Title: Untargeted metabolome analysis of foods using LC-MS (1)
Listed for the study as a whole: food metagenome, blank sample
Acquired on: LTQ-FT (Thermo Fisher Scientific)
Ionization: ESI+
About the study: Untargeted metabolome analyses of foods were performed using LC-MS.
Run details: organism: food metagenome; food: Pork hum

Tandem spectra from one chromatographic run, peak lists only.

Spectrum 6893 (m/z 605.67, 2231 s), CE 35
LARGE (above 50% of base peak): 485.551. SMALL (below 15%): 595.852	486.661	535.565	594.259	591.561	568.236	341.324	572.546	567.579.

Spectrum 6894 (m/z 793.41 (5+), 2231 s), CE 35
LARGE (above 50% of base peak): 1991.202	1997.170	1989.958. MEDIUM (15-50%): 1970.782	778.600	1947.117	775.368	939.872	941.218	777.075.

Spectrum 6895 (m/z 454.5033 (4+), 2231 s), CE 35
LARGE (above 50% of base peak): 485.533. MEDIUM (15-50%): 423.925	324.147	410.003. SMALL (below 15%): 426.278	486.392	437.052	535.245	415.114	568.013.

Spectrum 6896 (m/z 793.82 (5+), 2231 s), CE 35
LARGE (above 50% of base peak): 782.775	940.048	749.458. MEDIUM (15-50%): 908.287	958.629	911.932	962.117	779.256	776.711	877.742.

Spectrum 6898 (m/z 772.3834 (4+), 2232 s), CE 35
LARGE (above 50% of base peak): 994.864	957.221. MEDIUM (15-50%): 1933.201	915.588	1870.060	876.797	1993.141	758.998	870.841	989.068.

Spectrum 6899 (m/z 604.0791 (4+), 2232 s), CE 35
LARGE (above 50% of base peak): 485.524	665.058	1921.850. MEDIUM (15-50%): 595.508	1955.727	535.049	572.274	713.778	682.006	647.478.

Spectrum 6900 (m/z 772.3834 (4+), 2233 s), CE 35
LARGE (above 50% of base peak): 994.859	1972.510	957.136. MEDIUM (15-50%): 957.947	1979.897	988.765	742.207	951.657. SMALL (below 15%): 800.799	1970.924.

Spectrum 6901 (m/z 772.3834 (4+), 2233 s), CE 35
LARGE (above 50% of base peak): 1955.083	994.587	1894.083. MEDIUM (15-50%): 1996.654	957.039	957.737	876.560	1950.745	999.963. SMALL (below 15%): 1992.060.

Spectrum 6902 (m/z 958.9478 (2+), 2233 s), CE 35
LARGE (above 50% of base peak): 901.704	892.722. MEDIUM (15-50%): 883.694. SMALL (below 15%): 801.717	893.780	858.161	1912.921	863.705	827.269	845.561.

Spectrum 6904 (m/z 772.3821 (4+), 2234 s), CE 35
LARGE (above 50% of base peak): 957.300	994.761	1973.669. MEDIUM (15-50%): 1985.064	746.365	988.808	1989.905	876.749	915.843. SMALL (below 15%): 759.331.

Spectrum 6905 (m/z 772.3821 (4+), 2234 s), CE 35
LARGE (above 50% of base peak): 994.918	957.252. MEDIUM (15-50%): 915.910	1989.640	876.819	989.089	710.977	958.271	1949.978	951.319.

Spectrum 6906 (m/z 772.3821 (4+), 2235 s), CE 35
LARGE (above 50% of base peak): 994.680	957.184. MEDIUM (15-50%): 1940.877	988.856	915.532	1994.311	1943.996	746.226	871.887. SMALL (below 15%): 759.407.
